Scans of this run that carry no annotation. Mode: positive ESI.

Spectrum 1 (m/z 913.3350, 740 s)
    70.0646	1%
    72.0801	2%
    100.1131	1%
    126.0957	1%
    139.0473	1%
    167.0152	1%
    168.1025	1%
    343.0835	12%
    344.0866	1%
    369.0622	42%
    370.0673	9%
    371.0654	3%
    468.1665	100%
    469.1299	1%
    469.1712	19%
    470.1649	5%
    485.1369	1%
    561.5927	1%
    793.3800	1%
    863.1913	1%
    904.6135	1%
    911.7592	1%

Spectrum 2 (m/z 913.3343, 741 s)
    86.0974	1%
    100.1141	1%
    343.0836	17%
    345.0870	1%
    369.0635	57%
    370.0651	12%
    371.0642	3%
    468.1681	100%
    469.1699	24%
    470.1657	7%
    471.1634	1%
    484.1344	1%
    490.1435	1%

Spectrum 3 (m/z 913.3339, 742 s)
    84.0814	1%
    120.0574	2%
    120.0809	2%
    343.0849	11%
    344.0860	4%
    369.0633	42%
    370.0642	9%
    371.0589	3%
    468.1676	100%
    469.1715	19%
    470.1668	5%

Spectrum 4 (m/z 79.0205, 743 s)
    45.9876	8%
    46.9933	24%
    48.9732	5%
    61.0109	12%
    63.9970	100%
    64.9673	5%
    64.9867	4%
    79.0209	44%

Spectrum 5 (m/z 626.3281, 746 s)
    70.0648	100%
    86.0958	5%
    116.0714	46%
    118.0398	4%
    160.0502	4%
    183.1496	43%
    184.1547	7%
    188.0455	84%
    189.0471	7%
    201.0151	4%
    206.0571	7%
    211.1447	89%
    212.1484	9%
    273.1345	35%
    274.1389	4%
    301.1299	28%
    302.1330	6%
    326.2095	14%
    398.1825	13%
    399.1872	5%
    490.1524	5%
    491.1489	4%

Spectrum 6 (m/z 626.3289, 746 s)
    58.0286	3%
    70.0648	100%
    86.0947	8%
    116.0714	36%
    118.0403	4%
    132.0546	3%
    160.0504	13%
    183.1492	52%
    184.1525	7%
    188.0456	88%
    206.0568	8%
    211.1444	82%
    212.1484	11%
    229.1567	5%
    273.1354	34%
    274.1359	9%
    301.1313	39%
    302.1338	4%
    326.2080	14%
    398.1832	11%
    490.1464	4%
    511.2692	5%

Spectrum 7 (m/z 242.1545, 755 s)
    93.0521	6%
    117.0572	4%
    120.0474	7%
    129.0552	4%
    142.0762	4%
    144.0496	4%
    154.0644	12%
    156.0823	20%
    160.0590	6%
    160.0730	4%
    166.0669	9%
    167.0712	6%
    168.0802	16%
    169.0634	6%
    172.0747	9%
    179.0855	4%
    183.2328	4%
    184.0749	58%
    185.0801	14%
    186.0867	11%
    216.0576	5%
    242.1543	100%

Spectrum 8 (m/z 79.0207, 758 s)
    48.9732	14%
    61.0103	12%
    62.0188	9%
    62.0227	9%
    63.9978	100%
    65.0003	5%
    79.0214	63%

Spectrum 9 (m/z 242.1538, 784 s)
    105.0336	1%
    128.0616	1%
    129.0699	2%
    130.0655	2%
    145.0526	1%
    154.0653	1%
    156.0810	2%
    158.0602	1%
    159.0682	6%
    160.0739	1%
    166.0656	1%
    167.0727	3%
    168.0809	4%
    170.0607	1%
    172.0756	3%
    173.0828	1%
    183.0681	4%
    184.0759	32%
    185.0829	11%
    186.0902	3%
    198.0912	1%
    242.1543	100%

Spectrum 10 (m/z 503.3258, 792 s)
    57.0694	4%
    132.0809	2%
    135.1187	2%
    144.0441	1%
    158.0602	5%
    159.0677	46%
    160.0750	2%
    162.0541	3%
    172.0764	8%
    173.0836	3%
    174.1282	5%
    176.0583	1%
    186.0927	4%
    187.0950	2%
    201.1189	1%
    212.0404	1%
    222.0925	1%
    244.1696	100%
    245.1723	15%
    260.1646	44%
    261.1672	11%
    266.1703	2%

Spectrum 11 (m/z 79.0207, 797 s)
    46.9946	7%
    47.2886	1%
    48.9740	2%
    49.9781	2%
    59.9799	3%
    60.4811	3%
    61.0096	22%
    62.0170	5%
    62.9894	2%
    63.5019	3%
    63.9972	100%
    65.4787	2%
    69.9837	3%
    72.9351	3%
    79.0213	42%

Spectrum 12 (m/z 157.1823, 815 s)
    58.0638	11%
    71.9271	8%
    72.0809	100%
    78.0450	12%
    91.0570	14%
    105.0455	9%
    105.0728	8%
    116.0610	10%
    117.0575	14%
    130.0674	19%
    138.9516	16%
    143.0725	14%

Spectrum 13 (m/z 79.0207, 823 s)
    46.9939	18%
    48.9737	4%
    51.0231	3%
    60.4810	3%
    61.0103	18%
    61.9724	3%
    62.0184	7%
    63.9972	100%
    64.6853	1%
    69.4852	2%
    77.0361	3%
    79.0208	41%

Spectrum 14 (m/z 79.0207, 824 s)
    46.9961	7%
    51.4753	5%
    60.4815	7%
    61.0091	4%
    62.0184	9%
    62.9895	17%
    63.9972	100%
    79.0214	34%

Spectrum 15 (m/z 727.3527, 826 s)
    69.0688	6%
    70.0646	15%
    72.0801	6%
    116.0723	10%
    118.0400	8%
    146.0367	10%
    183.1507	21%
    187.0604	8%
    207.0559	6%
    211.1434	44%
    212.1475	9%
    261.0762	100%
    262.0796	11%
    279.0865	9%
    294.2404	6%
    326.2053	12%
    374.1613	24%
    402.1531	13%
    403.1596	7%
    451.9044	7%
    476.8510	6%
    499.2056	9%

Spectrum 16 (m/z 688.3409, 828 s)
    70.0645	100%
    71.0665	8%
    86.0952	6%
    105.0334	72%
    116.0715	44%
    183.1494	32%
    211.1458	71%
    212.1510	8%
    222.0676	20%
    238.8708	6%
    250.0609	78%
    251.0676	9%
    268.0737	19%
    326.2090	37%
    335.1512	24%
    336.1562	9%
    359.1703	6%
    363.1453	26%
    364.1483	10%
    460.1996	15%
    563.3124	6%
    598.7123	7%

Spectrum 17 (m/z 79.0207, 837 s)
    45.3559	4%
    46.9959	10%
    48.9730	9%
    51.0209	7%
    60.9733	9%
    61.0112	14%
    62.0179	14%
    62.9895	9%
    63.9976	100%
    64.6080	4%
    64.9690	7%
    79.0210	42%

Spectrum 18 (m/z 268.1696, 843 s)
    105.0338	14%
    109.1006	6%
    130.0656	13%
    145.0530	17%
    154.0663	11%
    155.0718	7%
    158.0608	5%
    159.0681	32%
    160.0767	7%
    167.0729	16%
    168.0804	8%
    170.0604	5%
    172.0772	25%
    183.0681	19%
    184.0753	43%
    185.0830	28%
    196.0734	5%
    198.0905	9%
    209.0838	5%
    210.0910	24%
    211.0992	12%
    268.1704	100%

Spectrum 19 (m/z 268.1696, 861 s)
    105.0340	8%
    130.0652	3%
    145.0518	13%
    154.0647	18%
    155.0715	5%
    156.0820	4%
    158.0604	4%
    159.0674	29%
    167.0733	11%
    168.0818	4%
    172.0768	5%
    183.0679	24%
    184.0760	21%
    195.0687	5%
    196.0757	21%
    197.0823	6%
    198.0929	4%
    209.0833	9%
    210.0917	46%
    211.0972	18%
    225.1139	3%
    268.1702	100%

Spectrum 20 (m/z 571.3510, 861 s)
    55.0541	2%
    57.0688	2%
    132.0443	2%
    144.0447	2%
    145.0528	2%
    146.0579	2%
    158.0599	9%
    159.0675	6%
    172.0756	8%
    173.0810	2%
    183.0692	6%
    184.0759	24%
    185.0827	6%
    186.0551	3%
    186.0879	2%
    188.0694	2%
    198.0912	32%
    199.0981	4%
    212.1074	4%
    240.1377	5%
    286.1806	100%
    287.1834	17%

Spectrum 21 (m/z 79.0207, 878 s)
    46.9940	12%
    61.6336	4%
    63.9972	100%
    74.4827	12%
    79.0204	58%

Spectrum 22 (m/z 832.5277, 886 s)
    272.2021	1%
    292.1675	100%
    293.1700	17%
    294.1819	27%
    295.1847	4%
    310.1801	3%
    563.3583	2%

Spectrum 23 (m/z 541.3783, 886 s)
    158.0602	1%
    159.0681	32%
    160.0727	4%
    168.0810	6%
    169.0845	1%
    172.0759	17%
    173.0825	3%
    184.0757	42%
    185.0831	27%
    186.0894	7%
    187.0933	1%
    198.0915	3%
    270.1853	100%
    271.1887	28%
    272.2009	82%
    273.2047	10%

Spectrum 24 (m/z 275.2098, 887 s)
    93.0583	3%
    118.0636	3%
    120.0456	5%
    121.0483	8%
    122.0490	3%
    130.0650	20%
    131.0690	32%
    132.0723	16%
    145.0486	9%
    146.0555	6%
    148.0647	3%
    159.0676	45%
    160.0711	100%
    161.0734	75%
    162.0770	9%
    172.0759	17%
    173.0795	70%
    174.0820	62%
    175.0865	8%
    187.0937	5%
    188.0968	4%
    275.2110	38%

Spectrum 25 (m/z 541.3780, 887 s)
    130.0652	1%
    158.0602	1%
    159.0680	39%
    160.0729	3%
    168.0811	6%
    169.0843	1%
    172.0760	21%
    173.0820	4%
    184.0760	41%
    185.0832	26%
    186.0901	8%
    187.0949	1%
    198.0920	3%
    270.1853	88%
    271.1887	20%
    272.2008	100%
    273.2043	10%

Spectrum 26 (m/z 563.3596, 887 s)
    90.9783	4%
    100.0282	1%
    143.0796	2%
    160.0694	5%
    161.0754	2%
    162.0504	2%
    172.0857	2%
    173.0783	2%
    187.0991	1%
    270.1851	1%
    272.2005	2%
    273.2059	8%
    288.1986	3%
    290.2015	2%
    292.1676	88%
    293.1704	23%
    294.1831	100%
    294.9235	1%
    295.1872	12%
    296.1898	2%
    310.1759	2%
    330.1682	2%

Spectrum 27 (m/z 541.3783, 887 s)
    158.0608	1%
    159.0682	32%
    160.0727	3%
    168.0811	3%
    172.0760	16%
    173.0827	3%
    184.0761	28%
    185.0831	17%
    186.0903	5%
    198.0915	2%
    270.1854	63%
    271.1888	14%
    272.2010	100%
    273.2044	9%

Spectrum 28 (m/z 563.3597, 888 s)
    90.9747	1%
    159.0671	2%
    160.0703	6%
    162.0762	1%
    173.0832	2%
    186.0915	4%
    187.0953	1%
    272.2007	7%
    273.2044	12%
    274.2072	3%
    275.2119	1%
    288.1957	4%
    289.1992	6%
    290.2033	3%
    291.2054	2%
    292.1678	58%
    293.1717	22%
    294.0877	1%
    294.1829	100%
    295.1864	14%
    296.1927	2%
    310.1801	1%

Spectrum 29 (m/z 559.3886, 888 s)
    144.0438	2%
    158.0600	3%
    159.0682	49%
    160.0727	5%
    162.0551	4%
    168.0806	2%
    172.0760	21%
    173.0819	2%
    175.0614	2%
    184.0760	12%
    185.0834	7%
    186.0911	9%
    187.0933	2%
    214.1234	3%
    270.1856	25%
    271.1884	11%
    272.2010	100%
    273.2045	19%
    274.2063	1%
    288.1959	53%
    289.1996	11%
    292.1667	7%

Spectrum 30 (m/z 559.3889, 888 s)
    130.0654	2%
    144.0448	4%
    158.0597	4%
    159.0683	47%
    160.0717	6%
    162.0556	4%
    168.0811	2%
    172.0757	21%
    173.0816	4%
    175.0627	2%
    184.0758	11%
    185.0822	7%
    186.0914	11%
    187.0950	2%
    200.1066	1%
    270.1854	21%
    271.1888	6%
    272.2012	100%
    273.2044	18%
    288.1960	48%
    289.1992	12%
    292.1661	5%

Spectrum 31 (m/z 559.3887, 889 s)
    144.0450	3%
    158.0604	2%
    159.0683	48%
    160.0722	5%
    162.0554	2%
    168.0812	1%
    172.0761	18%
    173.0817	4%
    184.0760	6%
    185.0829	5%
    186.0909	9%
    187.0957	2%
    270.1859	16%
    271.1894	7%
    272.2009	100%
    273.2043	17%
    274.2067	2%
    288.1962	53%
    289.1991	11%
    292.1670	1%

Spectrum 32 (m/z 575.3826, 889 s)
    118.0622	1%
    119.0384	1%
    130.0641	2%
    144.0445	4%
    145.0498	2%
    158.0609	3%
    159.0686	36%
    159.0889	1%
    160.0713	7%
    162.0564	8%
    172.0766	13%
    173.0818	3%
    175.0613	5%
    176.0684	1%
    186.0919	7%
    187.0900	1%
    200.1083	3%
    214.1214	3%
    270.1855	3%
    288.1963	100%
    289.1994	22%
    290.1999	2%

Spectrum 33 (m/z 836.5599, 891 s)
    226.9517	1%
    292.1671	14%
    293.1707	5%
    294.1829	100%
    295.1859	19%
    296.1892	3%
    312.1923	1%
    565.3724	2%

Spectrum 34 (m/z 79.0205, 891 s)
    62.0170	13%
    62.9860	11%
    62.9917	11%
    63.9968	100%
    79.0214	46%

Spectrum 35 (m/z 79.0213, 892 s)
    55.9572	10%
    61.0093	10%
    62.9898	7%
    63.9974	100%
    64.4789	4%
    79.0195	55%

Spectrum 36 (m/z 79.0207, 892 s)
    48.9731	16%
    60.9737	5%
    61.0092	11%
    62.0169	5%
    63.9974	100%
    64.9741	9%
    65.4789	3%
    76.9985	11%
    79.0205	25%

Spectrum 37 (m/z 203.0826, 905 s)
    51.0225	7%
    56.9641	6%
    67.0581	5%
    75.0207	5%
    82.0299	6%
    82.9445	4%
    91.0550	5%
    103.0408	5%
    103.0507	3%
    104.0524	6%
    105.0452	5%
    107.0842	5%
    116.0532	3%
    121.0628	5%
    128.0495	3%
    130.0430	3%
    140.0492	6%
    159.0635	3%
    162.9725	4%
    185.0703	100%
    186.0744	18%
    203.0810	66%

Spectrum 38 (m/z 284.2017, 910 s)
    69.0138	5%
    114.1006	6%
    120.0367	6%
    144.0460	5%
    146.0583	11%
    154.0670	7%
    156.0802	17%
    159.0677	28%
    160.0718	13%
    167.0721	13%
    171.0676	6%
    172.0758	20%
    177.1267	5%
    183.0662	12%
    184.0751	19%
    186.0540	18%
    197.0878	7%
    199.0660	5%
    209.0836	6%
    210.0899	5%
    244.1666	8%
    284.2019	100%

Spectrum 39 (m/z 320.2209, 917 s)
    57.0708	5%
    67.0535	4%
    79.0533	4%
    81.0679	3%
    93.0721	4%
    103.0533	29%
    104.0561	2%
    120.0812	100%
    121.0836	7%
    147.0620	4%
    148.9135	3%
    149.0545	5%
    166.0876	32%
    167.0877	3%
    173.0802	5%
    248.1489	2%
    250.1557	3%
    261.1451	5%

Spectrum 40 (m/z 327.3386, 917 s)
    61.0081	5%
    72.0803	100%
    73.0825	7%
    89.1054	6%
    91.0565	5%
    98.9847	8%
    109.0995	6%
    134.0207	5%
    139.1120	5%
    151.0862	7%
    154.0651	4%
    175.9996	4%
    188.0674	6%
    213.0416	6%
    218.1540	3%
    256.2654	6%
    257.2673	6%
    285.0703	3%
    286.2167	6%
    310.3094	73%
    311.3136	9%

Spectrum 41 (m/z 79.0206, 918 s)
    46.9929	16%
    48.9730	35%
    60.4803	7%
    62.0172	7%
    62.9899	31%
    63.9978	100%
    64.4949	5%
    65.0008	7%
    68.9968	11%
    79.0207	31%

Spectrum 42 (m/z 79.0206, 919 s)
    45.9864	10%
    46.2257	4%
    46.9969	9%
    48.9737	7%
    60.9750	12%
    63.9974	100%
    64.9724	13%
    79.0216	49%

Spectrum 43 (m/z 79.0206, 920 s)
    48.9741	10%
    59.9776	13%
    60.9744	12%
    62.0184	9%
    62.9881	16%
    63.9964	100%
    79.0214	41%

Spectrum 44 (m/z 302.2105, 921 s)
    55.0555	8%
    84.0798	8%
    91.0551	8%
    116.0508	7%
    116.0761	6%
    119.0755	5%
    120.0476	7%
    130.0647	18%
    146.0545	9%
    158.0507	5%
    158.0623	14%
    159.0672	29%
    160.0714	6%
    172.0754	50%
    175.0616	13%
    184.0745	8%
    186.0932	6%
    188.0695	5%
    196.9801	5%
    212.2415	6%
    256.1700	5%
    302.2099	100%

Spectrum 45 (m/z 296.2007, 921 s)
    67.0550	6%
    91.0539	4%
    120.0433	4%
    130.0662	15%
    144.0445	3%
    154.0664	4%
    158.0592	7%
    159.0679	48%
    160.0759	4%
    167.0733	3%
    172.0748	7%
    182.0963	6%
    183.0686	10%
    184.0763	15%
    185.0830	12%
    196.0757	9%
    197.0792	3%
    198.0910	4%
    209.0831	3%
    210.0907	15%
    224.1086	5%
    296.2015	100%

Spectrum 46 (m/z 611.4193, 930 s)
    130.0670	3%
    144.0444	4%
    145.0525	3%
    158.0596	13%
    159.0681	79%
    160.0732	10%
    162.0563	3%
    172.0764	49%
    173.0837	14%
    174.0897	3%
    175.0641	7%
    183.0694	3%
    184.0750	6%
    186.0919	4%
    198.0927	4%
    199.0985	4%
    212.1070	4%
    296.2021	3%
    298.2163	100%
    299.2212	24%
    314.2119	64%
    315.2156	15%

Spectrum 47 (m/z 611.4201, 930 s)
    55.0538	3%
    130.0654	3%
    132.0444	2%
    158.0605	9%
    159.0682	61%
    160.0732	6%
    162.0553	2%
    172.0758	34%
    173.0809	7%
    175.0625	7%
    184.0749	2%
    185.0839	3%
    186.0918	7%
    196.0760	2%
    198.0911	4%
    210.0914	3%
    212.1064	3%
    298.2164	100%
    299.2195	19%
    300.2226	3%
    314.2116	61%
    315.2155	9%

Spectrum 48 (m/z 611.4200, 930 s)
    55.0527	2%
    130.0655	4%
    132.0437	2%
    145.0517	3%
    158.0603	8%
    159.0680	53%
    160.0734	5%
    162.0549	3%
    172.0763	38%
    173.0819	7%
    175.0636	3%
    184.0758	3%
    186.0922	4%
    188.0707	2%
    198.0919	3%
    200.1066	3%
    298.2170	100%
    299.2205	25%
    300.2236	3%
    314.2121	61%
    315.2160	15%
    316.2166	2%

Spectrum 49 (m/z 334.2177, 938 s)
    103.0422	5%
    130.0663	12%
    131.0692	5%
    145.0842	4%
    150.9379	6%
    158.0647	6%
    159.0679	45%
    160.0748	4%
    161.1377	8%
    172.0774	42%
    173.0795	19%
    175.0328	3%
    184.9250	6%
    185.0778	7%
    186.0974	5%
    190.0475	8%
    199.0972	4%
    253.0512	4%
    287.1145	5%
    334.2182	100%

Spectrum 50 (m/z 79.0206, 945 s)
    46.9962	7%
    61.0100	17%
    62.0121	8%
    62.0181	12%
    62.9893	19%
    63.9978	100%
    64.2677	5%
    68.5322	5%
    79.0202	75%

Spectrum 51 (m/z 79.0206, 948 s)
    46.9960	7%
    48.9739	9%
    60.4811	8%
    60.9726	4%
    61.0112	5%
    62.0166	11%
    62.9895	7%
    63.9975	100%
    79.0208	61%

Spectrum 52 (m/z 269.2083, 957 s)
    80.9471	10%
    102.0460	13%
    116.0524	13%
    120.0440	15%
    124.9389	10%
    130.0736	12%
    139.0120	13%
    145.0524	9%
    154.0628	9%
    155.0601	9%
    159.0693	14%
    166.0645	15%
    168.0795	39%
    170.0604	9%
    172.0776	19%
    181.0822	9%
    183.0673	20%
    184.0767	100%
    185.0856	11%
    198.0911	16%
    199.0948	9%
    211.0052	10%

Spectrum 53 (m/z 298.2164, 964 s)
    68.0139	2%
    105.0334	2%
    116.0504	2%
    118.0646	1%
    120.0447	3%
    130.0657	10%
    144.0465	3%
    145.0519	3%
    158.0619	3%
    159.0681	33%
    160.0733	3%
    172.0761	34%
    173.0807	2%
    182.0982	2%
    183.0699	5%
    184.0746	10%
    185.0780	2%
    198.0907	7%
    199.0970	2%
    210.0895	1%
    211.0954	3%
    298.2169	100%

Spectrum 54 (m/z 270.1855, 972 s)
    116.0548	11%
    120.0436	10%
    120.9246	10%
    130.0653	35%
    139.0564	10%
    140.0497	8%
    143.0679	10%
    145.0542	9%
    146.0597	10%
    154.0666	9%
    155.0591	12%
    156.0924	17%
    156.1028	12%
    158.0620	18%
    168.0819	13%
    169.0850	18%
    170.0626	11%
    172.0752	43%
    183.0691	18%
    184.0755	82%
    185.0842	18%
    270.1864	100%

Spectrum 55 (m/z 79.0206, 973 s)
    46.9939	6%
    47.9649	4%
    62.0178	16%
    62.9901	15%
    63.9974	100%
    79.0209	37%

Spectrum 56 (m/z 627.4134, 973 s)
    55.0543	4%
    130.0680	4%
    144.0453	8%
    159.0725	4%
    160.0741	4%
    171.0668	4%
    175.0647	6%
    183.0696	10%
    184.0763	36%
    185.0833	6%
    186.0891	6%
    198.0907	31%
    199.0933	4%
    211.0941	6%
    212.1093	5%
    254.1559	6%
    288.9226	6%
    297.2051	4%
    314.2118	100%
    315.2200	12%
    326.8363	4%
    358.1455	4%

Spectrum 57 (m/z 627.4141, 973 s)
    144.0446	8%
    144.0801	5%
    146.0600	4%
    156.0836	4%
    156.9534	5%
    158.0574	4%
    159.0684	10%
    161.9946	4%
    170.0606	4%
    172.0743	5%
    175.0620	7%
    180.0801	6%
    183.0670	4%
    184.0766	16%
    185.0850	6%
    188.0726	4%
    198.0908	33%
    212.1064	4%
    240.1357	5%
    314.2126	100%
    314.2360	4%
    315.2137	24%

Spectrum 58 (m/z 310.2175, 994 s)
    89.0370	12%
    94.0635	14%
    117.0529	11%
    120.0477	15%
    147.1113	9%
    158.0631	12%
    159.0672	17%
    166.0667	11%
    172.0748	70%
    176.0643	9%
    177.0414	8%
    179.1067	8%
    183.0690	17%
    184.0750	79%
    185.0822	15%
    186.0908	29%
    192.0886	9%
    198.0924	18%
    201.0860	11%
    211.0974	8%
    270.1845	9%
    310.2173	100%

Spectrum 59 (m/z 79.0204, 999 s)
    46.9950	16%
    61.0090	16%
    62.9890	18%
    63.9974	100%
    65.4787	9%
    79.0213	19%

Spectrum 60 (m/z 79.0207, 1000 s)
    46.9944	28%
    48.9730	9%
    61.0106	32%
    62.9884	10%
    63.9968	100%
    72.9899	5%
    77.0380	20%
    79.0205	43%

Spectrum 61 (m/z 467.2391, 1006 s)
    82.0644	12%
    121.1003	10%
    189.0740	7%
    258.0895	4%
    272.1074	5%
    275.2031	11%
    343.2218	5%
    348.9958	4%
    357.1492	6%
    375.8127	8%
    398.8749	9%
    450.2337	7%
    467.2419	100%

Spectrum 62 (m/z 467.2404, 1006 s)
    96.0546	8%
    135.0077	6%
    139.0749	5%
    155.0881	8%
    157.0852	6%
    170.9675	7%
    192.1032	4%
    313.1952	5%
    325.2776	4%
    326.2758	6%
    337.1649	4%
    403.1695	5%
    449.2241	6%
    467.2402	100%

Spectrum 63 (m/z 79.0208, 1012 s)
    45.9856	7%
    62.9879	4%
    63.9970	100%
    64.0463	3%
    65.0015	4%
    65.4776	10%
    79.0211	20%

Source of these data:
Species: Pseudomonas aeruginosa
Acquired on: timsTOF Pro
Method: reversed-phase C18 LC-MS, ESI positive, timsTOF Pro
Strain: isolate MHH17704
Extract: methanol
Time: grown to OD600 about 2
Material: bacterial cell pellet
Medium: LB medium
Project: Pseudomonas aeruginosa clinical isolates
